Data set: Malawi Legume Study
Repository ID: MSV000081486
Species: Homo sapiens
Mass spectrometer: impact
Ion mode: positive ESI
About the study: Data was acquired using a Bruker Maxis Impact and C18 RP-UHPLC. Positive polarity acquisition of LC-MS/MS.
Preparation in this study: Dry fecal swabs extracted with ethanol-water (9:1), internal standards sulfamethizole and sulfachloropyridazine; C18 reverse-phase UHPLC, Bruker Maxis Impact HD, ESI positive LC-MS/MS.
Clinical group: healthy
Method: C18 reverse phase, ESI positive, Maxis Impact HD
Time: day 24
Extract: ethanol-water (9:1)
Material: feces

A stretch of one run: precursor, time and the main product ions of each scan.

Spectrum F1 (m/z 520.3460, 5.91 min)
104.087,7
118.922,8
128.069,9
133.065,8
135.117,9
149.134,7
166.064,7
184.077,100
209.115,8
242.284,15
252.234,9
257.139,7
258.107,20
316.977,11
337.268,8
343.218,7
353.195,8
393.153,9
393.183,9
439.177,9
441.169,8
446.253,9
447.197,10
458.016,9
499.281,8
500.250,10
502.327,13
520.345,90

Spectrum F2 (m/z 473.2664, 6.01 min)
151.150,7
154.937,8
163.988,7
187.048,7
190.057,8
206.973,8
263.037,9
264.145,8
266.278,6
279.231,6
281.135,6
313.272,43
314.268,8
318.023,7
337.200,7
338.669,7
350.171,11
355.221,10
395.078,8
415.221,21
433.236,100
434.005,7
434.204,9
434.234,15
438.295,7
449.194,7
464.547,6
470.329,14

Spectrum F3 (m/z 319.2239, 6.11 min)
89.058,6
149.057,7
161.051,6
190.149,11
217.155,9
220.875,6
237.228,5
247.159,9
265.010,7
270.305,5
275.164,7
296.909,12
299.315,8
317.045,7
317.194,9
317.318,14
319.228,100

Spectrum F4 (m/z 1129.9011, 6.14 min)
163.150,4
195.141,5
205.162,5
223.173,6
237.184,3
245.229,6
263.205,4
323.278,7
324.277,6
341.284,16
359.247,7
359.294,100
360.257,3
360.292,16
735.607,6
736.601,4
753.600,34
753.689,4
754.603,22
755.614,6
756.630,7

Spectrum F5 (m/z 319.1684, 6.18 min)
119.026,6
124.010,5
149.131,11
172.958,4
177.018,5
180.927,7
203.058,7
207.103,4
214.045,7
219.038,5
224.149,9
241.156,6
250.119,8
251.995,6
255.093,4
257.892,6
259.056,4
261.056,5
267.043,5
278.082,6
297.183,5
317.117,6
317.217,8
319.167,100

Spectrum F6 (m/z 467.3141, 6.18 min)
117.091,11
119.081,8
143.088,9
155.001,11
156.077,8
168.035,10
175.136,20
186.128,10
190.911,8
194.939,12
198.053,9
212.983,8
224.166,12
249.103,10
268.984,8
275.182,9
304.152,10
319.161,8
325.267,16
327.298,21
328.297,24
365.210,8
377.238,9
425.162,8
431.188,11
448.252,10
465.315,16
467.312,100

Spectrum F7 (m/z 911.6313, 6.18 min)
166.084,5
265.038,4
313.271,6
317.076,5
340.128,5
341.212,5
349.219,5
436.290,7
443.122,4
460.278,4
476.275,5
484.260,5
497.726,4
507.165,5
580.883,4
618.021,5
631.077,5
634.102,4
667.294,5
710.684,4
797.037,4
812.638,5
841.588,5
865.710,5
868.473,5
870.589,7
875.454,5
911.637,100

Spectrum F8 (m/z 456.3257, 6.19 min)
155.010,4
282.274,10
313.274,100
314.278,17
315.280,3
393.241,4
436.285,8
437.284,4
454.299,24

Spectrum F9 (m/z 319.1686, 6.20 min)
87.042,5
97.102,5
159.102,4
218.144,4
228.980,5
258.026,4
262.092,4
265.142,11
266.170,4
285.900,5
300.967,4
302.203,6
306.230,7
314.015,4
316.189,4
319.168,100

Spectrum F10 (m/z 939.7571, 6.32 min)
321.211,10
339.223,44
340.226,8
345.239,23
357.233,46
358.235,10
375.243,21
376.246,4
639.489,100
640.493,40
641.495,9

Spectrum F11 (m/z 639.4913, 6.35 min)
321.211,14
322.219,6
337.107,6
338.101,4
339.224,100
340.231,15
357.192,4
357.234,74
358.235,19
359.237,5
375.244,34
376.249,10
639.492,68

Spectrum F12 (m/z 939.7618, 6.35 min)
321.209,5
339.221,32
340.223,6
345.238,6
357.232,36
358.235,7
375.244,16
376.248,4
639.492,100
640.492,39
641.496,6

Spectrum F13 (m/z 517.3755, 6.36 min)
84.043,4
92.057,4
104.109,9
127.034,4
149.095,4
155.012,4
184.070,6
197.965,4
206.026,5
217.144,3
219.077,4
237.009,3
243.148,5
285.972,4
299.253,4
301.117,7
325.833,6
336.202,3
358.202,3
364.269,4
372.248,5
373.165,3
453.243,4
499.344,3
514.377,3
515.217,5
515.360,3
517.372,100

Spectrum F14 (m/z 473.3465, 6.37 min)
85.027,2
117.091,5
146.109,3
195.033,3
233.175,4
238.891,3
299.250,3
299.270,4
305.160,2
329.281,3
339.218,5
345.237,4
345.655,2
355.187,2
357.235,4
373.220,3
391.219,2
392.232,3
425.215,2
431.665,3
433.233,15
454.517,3
457.711,2
462.166,3
470.324,3
470.789,2
471.344,4
473.346,100

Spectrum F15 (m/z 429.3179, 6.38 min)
86.012,3
151.090,4
170.105,3
199.041,3
201.053,3
249.188,4
251.169,4
270.126,4
278.159,4
281.098,3
281.142,4
307.251,3
319.925,4
329.955,3
335.191,11
338.201,3
339.212,4
343.240,3
359.229,3
375.229,5
392.224,4
397.309,3
400.861,3
402.830,4
408.008,3
426.333,3
427.267,3
429.319,100

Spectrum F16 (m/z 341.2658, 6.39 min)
95.051,5
100.078,6
106.061,5
136.120,6
140.994,5
163.074,9
163.954,6
165.164,6
172.953,6
219.036,6
223.035,5
225.056,7
240.234,6
270.284,5
280.264,5
281.245,5
289.173,7
308.249,5
321.198,12
322.276,6
323.042,5
326.264,9
339.042,6
341.264,100

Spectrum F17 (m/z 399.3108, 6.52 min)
85.025,5
98.985,6
100.052,5
123.119,6
132.080,5
137.029,4
144.093,6
148.012,3
149.012,4
158.992,4
184.128,7
188.060,5
202.941,5
241.193,5
251.129,6
254.010,4
256.979,4
265.086,5
296.293,6
317.187,5
325.000,5
339.246,9
355.093,5
356.219,7
359.182,4
365.325,4
375.238,5
399.310,100

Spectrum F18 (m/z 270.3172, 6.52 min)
119.083,66
175.150,83
180.134,100
186.989,60
200.200,89
210.908,49
229.090,46
231.054,49
233.064,74
251.082,51
265.132,54
268.054,69

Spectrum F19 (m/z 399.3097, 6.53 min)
85.029,4
112.991,4
119.089,5
127.097,5
145.107,12
147.115,4
168.041,4
176.003,4
199.072,4
203.048,4
258.113,4
262.923,3
287.119,4
299.197,4
300.163,3
307.996,3
311.228,4
315.299,7
316.991,4
322.140,3
334.099,5
349.259,5
361.211,4
379.008,3
380.331,3
397.291,5
397.329,4
399.312,100

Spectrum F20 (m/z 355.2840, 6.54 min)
77.004,7
80.951,7
93.034,6
155.031,10
158.014,7
177.009,5
207.043,7
207.088,6
238.880,7
253.944,7
268.828,5
279.125,9
295.157,6
295.273,8
331.302,11
332.308,9
336.332,5
338.327,7
340.293,7
353.071,7
353.267,6
355.281,100

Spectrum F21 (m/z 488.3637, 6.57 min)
118.918,6
151.147,8
179.013,7
186.057,7
206.972,7
247.135,10
273.099,8
280.930,14
281.133,8
300.261,6
308.202,6
317.197,7
317.241,9
317.970,7
327.284,7
342.027,7
347.215,6
374.988,8
379.212,6
404.828,8
454.308,7
475.090,7
482.900,7
484.929,13
485.291,9
486.284,11
488.363,100

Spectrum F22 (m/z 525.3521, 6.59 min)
84.082,8
106.049,22
120.986,9
133.070,8
135.113,11
153.064,11
155.011,8
170.089,8
172.028,8
173.025,8
184.073,10
233.176,8
308.300,8
327.212,9
334.296,8
341.297,22
342.311,10
419.221,8
422.270,11
473.935,10
481.167,18
483.179,8
508.306,15
509.409,15
522.345,13
522.857,10
523.371,12
525.351,100

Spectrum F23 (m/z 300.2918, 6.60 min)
81.069,11
83.050,6
109.107,9
123.117,9
135.004,5
141.122,7
151.148,7
169.167,7
172.953,8
183.135,9
201.091,5
281.248,6
282.282,6
283.272,14
300.294,100

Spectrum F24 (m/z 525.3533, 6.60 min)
80.954,7
141.998,6
155.010,13
175.040,6
175.089,8
175.123,6
211.117,6
237.157,7
245.037,6
298.995,6
317.200,6
341.186,7
341.306,19
342.310,9
354.297,8
372.061,5
410.016,6
419.278,7
462.686,8
463.301,6
464.717,9
467.339,7
478.182,5
486.308,6
497.000,5
522.359,12
523.360,12
525.356,100

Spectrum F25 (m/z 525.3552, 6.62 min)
80.948,4
89.061,5
101.075,6
133.084,5
142.028,4
175.032,6
175.148,5
177.056,4
190.906,6
213.088,4
225.126,5
231.117,5
233.200,6
244.087,5
267.268,4
313.282,6
341.307,32
342.232,6
353.197,7
354.308,7
359.308,6
407.244,5
444.285,4
509.389,6
510.194,4
520.355,5
522.367,7
525.353,100

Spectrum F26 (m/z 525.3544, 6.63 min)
95.086,3
106.052,4
113.131,4
151.008,4
155.014,6
162.119,6
173.020,6
184.070,4
186.127,9
228.979,4
244.174,4
267.267,3
284.189,4
319.177,3
339.296,8
341.298,5
341.310,6
401.187,4
408.242,3
421.289,5
429.245,4
465.387,5
507.273,6
509.416,4
510.341,4
523.261,7
523.355,7
525.354,100

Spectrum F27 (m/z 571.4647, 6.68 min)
89.059,28
97.066,17
133.077,29
162.102,15
177.110,15
229.011,21
267.164,13
273.117,19
313.273,25
322.223,17
329.168,17
336.214,18
339.143,15
371.147,14
371.230,100
372.240,19
373.223,15
377.266,14
438.982,13
441.291,15
502.936,14
530.872,16
548.072,18
552.333,15
553.362,15
564.253,21
569.258,30
571.457,52

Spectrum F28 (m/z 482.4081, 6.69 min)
89.055,12
97.066,12
98.983,10
109.103,10
117.090,10
133.087,15
135.090,12
177.114,24
184.073,21
239.161,10
264.022,9
283.174,100
284.130,9
299.263,12
308.291,15
313.281,12
337.109,9
339.290,34
340.285,12
341.300,16
441.796,12
452.067,10
463.290,9
465.373,19
466.380,26
480.308,13
480.347,15
480.380,11

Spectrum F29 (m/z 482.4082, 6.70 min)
89.060,38
106.032,6
114.054,6
133.066,6
133.087,15
141.167,8
252.177,7
283.176,100
284.182,12
302.170,8
313.273,17
337.206,9
339.294,18
340.306,7
341.309,7
346.994,6
367.294,6
379.233,6
429.202,7
441.362,6
462.302,7
463.308,8
465.377,18
466.376,7
479.303,8
480.240,7
480.311,22
482.415,16

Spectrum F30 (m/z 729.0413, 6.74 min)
337.207,6
374.258,18
374.762,11
375.265,3
377.268,100
378.273,16
551.404,8
551.898,4

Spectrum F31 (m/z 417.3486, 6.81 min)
138.030,6
147.112,6
155.100,11
161.134,7
209.075,7
237.074,7
241.011,6
302.935,7
303.185,7
335.197,7
339.236,8
349.214,8
357.236,7
367.954,6
369.222,5
388.256,5
397.852,6
399.326,9
415.296,7
417.347,100

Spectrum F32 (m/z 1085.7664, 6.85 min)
104.111,8
156.999,11
175.028,6
204.086,7
235.981,6
262.931,6
271.932,6
357.839,9
392.892,6
437.216,8
502.305,6
506.284,6
544.245,10
603.261,7
680.908,8
712.396,7
723.221,8
744.946,10
767.958,6
769.181,6
814.632,9
846.665,7
858.391,6
859.508,11
995.939,8
1053.848,7
1082.991,6
1085.764,100

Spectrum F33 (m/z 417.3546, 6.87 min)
80.946,44
151.011,58
165.129,44
169.091,67
177.138,49
184.075,76
219.040,53
225.165,44
264.265,62
269.992,42
280.903,36
311.016,53
311.839,36
317.210,100
331.147,38
343.214,44
363.294,38
377.240,91
379.195,38
415.272,44
415.322,42

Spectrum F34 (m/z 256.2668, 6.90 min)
81.071,4
95.084,10
97.061,6
102.098,7
109.103,4
117.100,4
128.023,3
130.124,10
137.137,11
145.065,5
158.931,3
162.113,5
181.162,3
195.138,8
212.928,3
219.173,3
248.884,5
256.264,100

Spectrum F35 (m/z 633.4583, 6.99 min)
122.061,8
171.014,7
183.173,6
192.941,6
337.136,8
337.161,7
343.205,6
348.971,8
357.090,7
418.268,9
424.248,10
441.296,7
444.195,7
475.208,8
476.457,6
495.353,8
499.168,7
499.244,6
531.198,7
540.175,7
565.984,7
589.301,11
591.395,8
593.258,8
615.389,7
631.902,8
631.945,7
633.456,100

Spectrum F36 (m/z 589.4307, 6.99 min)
160.042,4
163.145,4
201.167,5
221.033,4
234.013,5
235.079,6
236.135,5
279.976,3
284.150,4
343.162,17
344.167,12
346.191,4
349.228,5
399.317,5
450.318,5
459.219,7
465.215,5
466.234,4
475.852,5
529.307,3
529.355,5
542.348,4
543.197,4
564.897,4
569.326,5
569.467,4
586.377,5
589.431,100

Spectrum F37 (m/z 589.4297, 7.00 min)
125.023,5
131.015,4
137.003,3
140.890,5
158.108,4
178.011,4
182.976,6
201.024,5
201.166,6
226.115,5
239.155,3
246.151,4
264.136,5
280.956,3
302.089,5
309.138,7
327.939,4
343.164,5
401.199,4
421.220,4
425.813,4
501.039,3
519.275,4
533.268,3
558.289,3
570.221,3
586.415,5
589.425,100

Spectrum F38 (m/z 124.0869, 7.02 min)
114.961,3
124.087,100

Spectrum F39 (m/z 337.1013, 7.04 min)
109.104,5
128.952,3
200.952,3
219.141,2
303.270,3
310.897,3
335.148,2
335.293,5
337.105,100

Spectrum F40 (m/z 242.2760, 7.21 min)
113.135,47
121.105,100
146.068,61
166.907,35
167.056,53
171.073,35
185.110,35
194.961,53

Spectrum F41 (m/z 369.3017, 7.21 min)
80.946,76
97.081,59
103.085,56
152.976,53
156.989,100
176.120,65
239.235,65
247.164,50
283.171,56
309.185,65
311.194,59
321.088,59
321.115,71
324.318,71
334.167,56
337.705,82
353.243,50
365.695,59
366.960,53

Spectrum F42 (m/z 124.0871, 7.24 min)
123.092,16
124.087,100

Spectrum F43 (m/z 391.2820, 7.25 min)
120.088,7
133.089,6
175.096,5
184.076,16
191.096,7
207.054,7
227.020,6
251.137,6
308.176,12
325.214,5
344.031,6
353.301,12
372.192,5
389.144,5
389.255,13
389.300,7
391.281,100

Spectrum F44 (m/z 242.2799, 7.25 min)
139.942,93
180.099,100
219.923,93

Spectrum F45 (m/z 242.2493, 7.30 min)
85.027,14
85.101,39
162.051,8
171.088,20
175.037,11
198.014,9
200.084,11
218.912,12
226.890,16
242.251,100

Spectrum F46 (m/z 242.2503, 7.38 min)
84.076,3
94.017,4
132.068,4
172.166,4
199.167,5
203.091,3
242.249,100

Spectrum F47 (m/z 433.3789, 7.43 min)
80.944,12
85.050,9
138.983,7
140.036,6
156.998,7
167.037,12
190.021,8
191.101,7
197.048,8
198.995,7
226.953,16
244.086,8
249.153,7
255.056,7
294.197,9
306.885,8
334.045,11
372.139,10
375.246,8
379.045,9
381.169,12
385.795,7
395.327,7
402.344,8
426.658,10
431.235,7
431.273,10
433.379,100

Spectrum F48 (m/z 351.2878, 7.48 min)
80.948,10
123.040,7
182.056,6
184.073,14
195.107,7
200.068,4
204.883,5
211.127,6
230.146,5
237.869,5
251.126,5
265.065,6
292.283,8
293.178,8
311.066,7
315.180,4
323.809,4
331.302,11
333.143,9
349.196,5
349.370,4
351.288,100

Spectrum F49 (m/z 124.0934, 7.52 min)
107.067,100

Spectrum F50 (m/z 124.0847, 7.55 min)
83.058,5
84.044,7
96.042,4
116.974,3
124.086,100

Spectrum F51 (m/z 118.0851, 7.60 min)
116.975,7
117.958,15
118.055,6
118.085,100
118.126,7
